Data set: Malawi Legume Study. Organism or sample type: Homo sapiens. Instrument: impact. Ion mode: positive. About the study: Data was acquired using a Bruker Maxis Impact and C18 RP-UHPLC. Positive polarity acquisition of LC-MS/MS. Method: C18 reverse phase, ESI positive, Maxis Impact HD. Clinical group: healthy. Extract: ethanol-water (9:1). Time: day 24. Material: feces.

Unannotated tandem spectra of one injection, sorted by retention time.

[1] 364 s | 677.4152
#m/z  相対強度
163.074  12
184.073  10
337.107  53
338.104  16
365.138  100
366.146  40
446.204  11
574.367  12
631.401  20
677.422  87

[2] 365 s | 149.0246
#m/z  相対強度
105.034  67
121.031  11
149.025  100

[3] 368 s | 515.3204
#m/z  相対強度
104.109  15
337.117  13
353.277  9
376.992  9
415.203  9
418.385  10
434.261  10
459.253  24
460.244  20
515.321  100

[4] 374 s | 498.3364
#m/z  相対強度
86.098  5
104.108  24
125.000  9
184.074  86
313.278  5
478.329  5
496.343  100

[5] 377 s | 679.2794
#m/z  相対強度
212.055  4
336.230  5
337.105  22
338.087  4
365.080  6
365.138  100
366.145  29
615.001  4
677.354  6
677.421  8

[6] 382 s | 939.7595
#m/z  相対強度
321.208  6
339.221  32
340.224  7
345.240  24
357.231  41
358.238  7
375.242  19
639.493  100
640.496  28
641.495  8

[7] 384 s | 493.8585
#m/z  相対強度
81.073  8
83.060  8
104.109  46
184.075  100
185.071  11
277.959  8
331.002  8
334.096  9
345.246  11
357.276  11

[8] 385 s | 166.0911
#m/z  相対強度
84.961  8
102.970  8
107.048  9
124.058  5
124.088  100
125.069  6
143.994  12
148.091  5
149.090  11

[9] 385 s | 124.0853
#m/z  相対強度
83.063  2
97.078  2
124.088  100

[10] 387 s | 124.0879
#m/z  相対強度
84.045  2
97.023  3
102.967  3
124.087  100

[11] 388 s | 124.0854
#m/z  相対強度
84.046  3
101.944  2
107.062  3
124.088  100

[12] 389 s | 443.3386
#m/z  相対強度
82.945  8
177.061  8
182.026  10
184.082  9
285.216  12
288.915  8
382.941  10
403.196  8
427.206  9
443.335  100

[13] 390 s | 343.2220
#m/z  相対強度
76.044  12
77.007  10
95.084  9
105.033  17
163.056  25
163.076  61
181.163  11
249.156  10
341.265  100
343.221  59

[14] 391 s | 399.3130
#m/z  相対強度
113.100  7
176.923  8
177.068  8
207.096  7
223.106  9
263.232  9
347.192  8
375.197  12
388.048  7
399.309  100

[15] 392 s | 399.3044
#m/z  相対強度
214.098  60
220.009  52
253.105  72
322.247  100
333.410  54
341.260  64
356.230  56
369.032  54
377.000  76
379.098  66

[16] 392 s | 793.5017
#m/z  相対強度
87.047  8
155.016  7
337.103  9
355.268  13
374.933  10
377.962  9
747.497  13
790.558  7
790.875  6
793.492  100

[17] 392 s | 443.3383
#m/z  相対強度
85.025  5
95.084  5
135.000  4
137.055  5
181.160  4
317.207  5
361.104  5
365.122  5
441.302  5
443.337  100

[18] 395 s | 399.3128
#m/z  相対強度
99.045  3
123.008  3
135.002  5
162.994  3
307.304  3
323.905  3
347.119  4
351.355  4
397.330  5
399.310  100

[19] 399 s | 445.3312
#m/z  相対強度
135.080  7
195.142  7
241.193  7
243.217  11
357.280  65
358.283  23
359.280  7
377.264  7
443.264  8
443.338  100

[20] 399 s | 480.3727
#m/z  相対強度
193.123  15
201.153  13
216.053  14
308.294  17
337.115  16
339.231  15
349.164  13
357.280  100
358.285  55
359.290  16

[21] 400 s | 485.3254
#m/z  相対強度
95.088  9
172.085  8
184.073  14
298.174  8
337.109  17
338.107  10
358.288  11
396.380  11
482.352  10
485.332  100

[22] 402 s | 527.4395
#m/z  相対強度
89.062  25
133.089  35
207.140  15
327.201  100
328.206  18
337.105  17
463.138  15
509.410  18
525.211  13
525.352  25

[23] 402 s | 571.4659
#m/z  相対強度
89.061  26
134.087  21
181.133  18
313.280  100
324.297  20
335.075  23
337.096  17
371.233  67
372.238  25
571.461  49

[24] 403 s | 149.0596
#m/z  相対強度
105.034  30
106.038  3
149.061  100

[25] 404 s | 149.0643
#m/z  相対強度
104.998  5
105.033  18
106.036  5
110.082  7
149.060  100

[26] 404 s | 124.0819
#m/z  相対強度
83.061  100
84.058  77
116.973  77

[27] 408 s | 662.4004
#m/z  相対強度
98.062  8
129.827  11
207.145  8
216.926  8
337.104  100
338.109  29
352.188  8
420.079  8
494.083  8
610.577  8

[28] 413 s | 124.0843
#m/z  相対強度
107.061  4
124.087  100

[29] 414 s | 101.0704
#m/z  相対強度
83.085  9
84.089  6
97.025  10
98.011  14
101.071  100

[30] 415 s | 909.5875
#m/z  相対強度
87.049  7
262.951  7
296.053  7
521.318  7
791.477  7
843.587  8
863.568  18
878.047  7
907.628  7
909.584  100

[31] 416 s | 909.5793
#m/z  相対強度
87.043  9
329.170  6
351.938  7
483.266  7
805.523  7
863.591  12
864.583  7
893.057  9
906.633  12
909.583  100

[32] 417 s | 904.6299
#m/z  相対強度
87.045  100
268.970  12
272.870  12
312.157  13
421.960  14
560.834  14
685.843  12
766.998  12
863.585  22
904.627  43

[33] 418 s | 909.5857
#m/z  相対強度
87.044  9
226.125  5
296.991  5
614.168  6
863.521  6
863.567  10
905.617  11
905.664  7
907.861  7
909.578  100

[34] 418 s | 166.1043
#m/z  相対強度
84.961  8
107.056  13
111.083  11
123.091  5
124.089  100
125.069  5
138.105  6
153.047  7

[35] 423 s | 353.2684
#m/z  相対強度
139.146  6
149.101  11
179.183  6
184.070  8
193.156  6
230.138  13
313.297  15
346.856  6
351.215  16
353.268  100

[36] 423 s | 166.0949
#m/z  相対強度
81.040  8
84.045  7
107.065  11
116.966  9
120.085  21
124.089  91
125.067  17
125.087  18
149.083  8
166.095  100

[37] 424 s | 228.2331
#m/z  相対強度
83.088  3
131.995  3
141.099  5
158.967  7
169.085  3
170.150  4
181.159  4
184.076  4
228.233  100

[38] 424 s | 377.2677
#m/z  相対強度
85.103  6
195.123  5
206.007  6
249.140  6
304.227  7
333.312  6
340.286  6
349.874  5
375.027  6
377.268  100

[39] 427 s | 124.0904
#m/z  相対強度
123.046  2
123.068  2
123.091  14
123.962  1
124.038  3
124.087  100

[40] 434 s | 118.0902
#m/z  相対強度
76.935  4
112.951  4
118.087  100

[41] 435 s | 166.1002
#m/z  相対強度
84.046  14
84.960  5
124.086  73
125.072  16
125.089  9
126.078  6
138.105  5
150.064  7
162.001  5
166.099  100

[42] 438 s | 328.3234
#m/z  相対強度
124.088  9
125.139  7
131.088  6
286.187  7
310.311  10
311.297  9
313.260  7
326.190  7
326.225  6
328.325  100

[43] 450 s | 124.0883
#m/z  相対強度
83.063  2
84.045  3
87.010  2
107.063  2
115.968  1
124.087  100

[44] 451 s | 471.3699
#m/z  相対強度
96.927  10
100.112  8
135.003  9
199.165  10
216.900  9
251.128  12
341.121  8
363.814  8
449.138  7
471.369  100

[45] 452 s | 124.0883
#m/z  相対強度
81.071  1
82.067  2
83.063  3
84.060  2
115.970  2
124.088  100

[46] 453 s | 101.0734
#m/z  相対強度
83.061  5
83.087  9
84.047  7
98.007  8
101.072  100

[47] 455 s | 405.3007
#m/z  相対強度
155.108  4
163.095  6
209.134  6
303.228  5
337.103  6
339.221  6
357.232  5
360.331  14
360.367  4
405.301  100

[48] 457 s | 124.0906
#m/z  相対強度
82.072  1
83.061  2
84.043  1
84.058  1
124.087  100

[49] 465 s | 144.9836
#m/z  相対強度
104.049  10
116.968  5
121.967  100
129.033  9
133.960  4
144.985  37

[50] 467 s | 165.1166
#m/z  相対強度
85.037  8
107.063  7
119.087  8
120.083  7
122.958  4
124.087  100
125.081  16
148.043  6
148.085  11
165.115  26

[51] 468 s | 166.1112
#m/z  相対強度
84.048  8
107.065  8
124.087  100
125.068  13
125.081  13
126.068  8
148.087  16

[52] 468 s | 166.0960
#m/z  相対強度
85.038  4
108.080  4
120.079  6
124.088  62
125.070  8
125.088  11
126.076  4
138.092  4
148.088  8
166.099  100

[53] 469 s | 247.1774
#m/z  相対強度
107.972  8
118.942  7
124.062  6
124.088  100
148.092  9
189.082  11
201.141  10
205.076  7
206.137  17
221.150  14

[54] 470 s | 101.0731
#m/z  相対強度
75.948  6
84.087  9
98.006  7
101.072  100

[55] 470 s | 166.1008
#m/z  相対強度
80.051  5
84.044  11
112.037  6
124.031  5
124.087  100
125.072  8
125.085  9
126.077  9
149.074  5
166.098  99

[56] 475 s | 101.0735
#m/z  相対強度
83.086  5
101.071  100

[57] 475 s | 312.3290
#m/z  相対強度
85.094  5
105.036  6
129.985  5
149.065  21
168.036  5
184.887  5
202.905  5
270.283  19
310.134  6
312.329  100

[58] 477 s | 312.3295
#m/z  相対強度
88.075  12
149.060  25
164.082  4
193.100  3
251.900  4
252.124  3
253.115  3
269.048  3
270.285  18
312.328  100

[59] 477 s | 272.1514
#m/z  相対強度
97.068  9
126.029  10
135.006  9
144.052  11
150.044  11
215.177  11
230.139  37
257.142  9
270.282  100
272.154  44

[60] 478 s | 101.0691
#m/z  相対強度
98.007  12
99.002  10
101.072  100

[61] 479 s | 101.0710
#m/z  相対強度
83.087  21
98.008  9
101.073  100

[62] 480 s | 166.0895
#m/z  相対強度
82.068  4
124.086  100
125.086  15
126.058  5
138.111  5
148.086  5
149.012  4

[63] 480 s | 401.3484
#m/z  相対強度
86.097  12
128.958  15
158.969  8
173.128  8
181.107  7
242.062  10
311.305  10
326.287  11
378.006  10
399.314  100

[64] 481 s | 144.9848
#m/z  相対強度
103.957  5
104.045  4
119.976  4
121.967  100
122.973  5
131.961  10
144.984  37

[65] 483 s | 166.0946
#m/z  相対強度
83.062  4
84.048  6
108.053  5
124.088  100
125.074  8
125.088  12
148.088  11
149.090  5
150.064  5

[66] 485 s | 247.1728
#m/z  相対強度
107.964  10
111.089  7
124.088  100
125.073  9
136.093  8
148.087  12
176.994  7
189.114  5
206.140  9
230.100  5

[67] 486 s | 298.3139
#m/z  相対強度
90.985  7
107.085  7
148.090  8
163.001  10
184.889  12
214.169  10
214.986  6
251.912  7
296.030  9
298.312  100

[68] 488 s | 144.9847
#m/z  相対強度
85.036  7
104.046  8
121.967  100
123.967  20
144.983  37

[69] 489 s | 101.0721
#m/z  相対強度
83.087  7
101.072  100

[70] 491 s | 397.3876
#m/z  相対強度
81.072  16
97.100  20
147.967  18
197.108  15
229.194  16
236.992  24
243.214  22
337.191  23
388.137  18
397.386  100

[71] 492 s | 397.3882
#m/z  相対強度
147.117  12
161.134  12
187.150  9
221.117  10
236.991  9
311.230  10
337.109  15
395.197  9
395.302  10
397.389  100

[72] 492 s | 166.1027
#m/z  相対強度
124.088  100
125.072  7
166.099  88

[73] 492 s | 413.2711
#m/z  相対強度
97.099  9
100.123  8
120.057  10
293.135  10
301.150  16
337.117  9
365.811  10
369.171  11
407.133  10
413.271  100

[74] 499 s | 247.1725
#m/z  相対強度
80.955  5
124.067  7
124.087  100
125.094  9
142.955  6
190.161  5
206.114  5
206.143  28
228.109  6
247.171  18

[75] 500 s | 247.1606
#m/z  相対強度
83.060  5
124.058  6
124.089  100
124.879  5
148.090  12
158.077  5
189.118  10
197.000  4

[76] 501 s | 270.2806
#m/z  相対強度
112.084  6
124.089  14
134.104  6
182.093  6
184.102  9
184.897  6
213.120  6
213.143  8
230.145  21
270.284  100

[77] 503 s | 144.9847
#m/z  相対強度
104.049  6
121.967  100
123.964  12
131.965  14
144.983  50

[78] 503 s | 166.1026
#m/z  相対強度
84.046  10
124.088  100
125.088  8
166.099  96

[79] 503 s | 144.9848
#m/z  相対強度
86.064  4
121.967  100
123.967  8
130.027  5
131.964  11
144.985  17

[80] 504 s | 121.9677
#m/z  相対強度
93.960  9
121.968  100

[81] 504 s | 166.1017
#m/z  相対強度
84.048  10
110.024  4
124.089  98
125.076  10
145.912  5
148.086  5
166.099  100

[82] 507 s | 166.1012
#m/z  相対強度
82.027  9
107.060  4
124.088  92
125.076  10
149.063  4
166.100  100

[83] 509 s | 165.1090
#m/z  相対強度
96.921  5
107.040  6
107.058  16
108.074  7
124.087  100
124.120  6
147.090  5
148.090  21
149.084  7
165.112  67

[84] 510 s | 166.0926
#m/z  相対強度
81.043  4
124.087  100
125.087  13
148.087  7

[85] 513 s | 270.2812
#m/z  相対強度
109.081  4
121.102  5
134.999  5
148.089  5
156.010  5
226.211  7
228.117  5
230.141  29
270.277  100

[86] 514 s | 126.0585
#m/z  相対強度
84.059  29
86.061  45
108.044  38
124.087  100

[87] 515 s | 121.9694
#m/z  相対強度
103.953  14
121.966  100

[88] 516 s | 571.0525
#m/z  相対強度
117.089  16
175.134  12
184.894  10
186.121  14
255.102  8
300.290  11
527.440  12
568.563  23
569.418  9
571.051  100

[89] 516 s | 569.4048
#m/z  相対強度
80.950  56
148.049  46
157.104  61
186.125  100
226.950  55
253.164  43
263.960  49
300.811  49
311.313  59
337.108  67

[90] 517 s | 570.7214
#m/z  相対強度
81.030  11
117.090  24
157.121  8
184.885  9
186.121  17
300.293  6
331.235  7
568.570  20
569.065  6
570.719  100

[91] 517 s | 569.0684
#m/z  相対強度
81.033  40
117.090  64
175.134  58
184.881  32
186.125  100
215.143  41
273.208  30
310.311  52
351.742  30
352.783  35

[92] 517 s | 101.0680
#m/z  相対強度
82.064  3
83.089  16
101.071  100

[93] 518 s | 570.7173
#m/z  相対強度
81.030  18
97.052  8
117.088  8
184.887  9
215.144  12
300.282  9
533.112  8
553.554  15
568.562  18
570.718  100

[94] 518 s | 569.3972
#m/z  相対強度
140.070  45
184.889  100
242.845  42
267.832  42
282.271  68
300.287  55
311.317  38
362.902  43
396.775  38
567.355  73

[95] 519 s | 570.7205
#m/z  相対強度
81.030  14
117.092  12
157.099  7
186.118  9
215.144  12
300.290  8
341.214  8
371.247  7
568.567  19
570.719  100

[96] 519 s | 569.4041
#m/z  相対強度
186.122  66
215.141  100
233.172  56
247.825  46
270.290  46
286.855  44
291.233  53
381.239  56
389.922  46
547.182  53

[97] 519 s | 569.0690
#m/z  相対強度
101.070  33
117.091  100
175.130  54
184.886  37
186.123  61
215.144  61
273.184  35
310.313  40
409.266  35
566.598  43

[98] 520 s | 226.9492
#m/z  相対強度
80.947  6
90.976  100
91.977  8
158.894  8
158.941  13
158.963  42
161.966  6
176.976  6
188.031  9

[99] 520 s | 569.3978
#m/z  相対強度
117.091  100
157.093  39
186.124  55
244.163  71
297.296  38
300.282  64
353.801  47
401.166  44
427.303  51
566.571  58

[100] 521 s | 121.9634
#m/z  相対強度
120.092  8
121.965  100

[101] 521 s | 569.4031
#m/z  相対強度
81.034  62
184.887  81
215.143  100
273.183  83
300.289  100
311.313  84
399.955  95
554.776  66
566.412  59
566.553  67

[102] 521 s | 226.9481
#m/z  相対強度
90.977  100
127.082  7
158.961  15
158.987  5
159.973  8
160.971  6
163.966  5
168.037  12
170.055  5
207.124  11

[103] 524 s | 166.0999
#m/z  相対強度
84.048  8
107.063  6
122.069  5
124.087  96
125.088  12
126.076  4
148.085  8
166.098  100

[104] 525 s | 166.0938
#m/z  相対強度
84.044  5
124.087  88
125.074  7
126.072  4
166.097  100

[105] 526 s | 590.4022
#m/z  相対強度
81.033  9
117.089  12
184.885  8
215.145  12
233.176  7
310.305  9
587.544  100
588.394  10
588.544  57
590.403  93

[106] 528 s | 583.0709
#m/z  相対強度
87.043  47
157.105  51
175.129  87
184.877  52
234.779  46
242.851  47
244.154  100
252.887  48
299.136  52
331.215  48

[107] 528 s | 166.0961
#m/z  相対強度
107.061  8
124.087  100
125.074  7
148.085  6
149.082  5
166.096  86

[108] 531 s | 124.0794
#m/z  相対強度
83.061  100
107.060  51

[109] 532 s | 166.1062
#m/z  相対強度
84.046  10
107.060  5
108.026  4
124.087  100
125.079  12
126.070  5
148.090  12
150.073  7

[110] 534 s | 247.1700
#m/z  相対強度
124.086  100
125.088  22
148.084  9
206.133  4
247.171  16

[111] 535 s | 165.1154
#m/z  相対強度
83.060  4
107.062  8
123.083  7
124.087  100
125.088  6
137.112  4
148.004  4
148.086  19
149.090  4

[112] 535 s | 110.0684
#m/z  相対強度
97.011  20
106.014  24
110.071  100

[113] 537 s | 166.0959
#m/z  相対強度
84.043  4
124.087  95
125.069  9
125.088  6
148.086  8
166.097  100

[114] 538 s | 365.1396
#m/z  相対強度
90.977  10
158.963  4
181.052  2
184.884  4
226.952  7
252.873  2
319.189  2
320.859  3
363.228  2
365.135  100

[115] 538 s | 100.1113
#m/z  相対強度
83.086  29
100.110  100

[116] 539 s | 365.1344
#m/z  相対強度
90.978  11
105.991  2
135.079  2
158.967  5
184.886  2
226.954  5
289.138  1
302.361  2
363.179  2
365.136  100

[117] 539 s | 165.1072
#m/z  相対強度
83.062  5
124.086  100
148.088  8
149.078  4

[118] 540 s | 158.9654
#m/z  相対強度
90.976  100
117.961  10
132.993  10
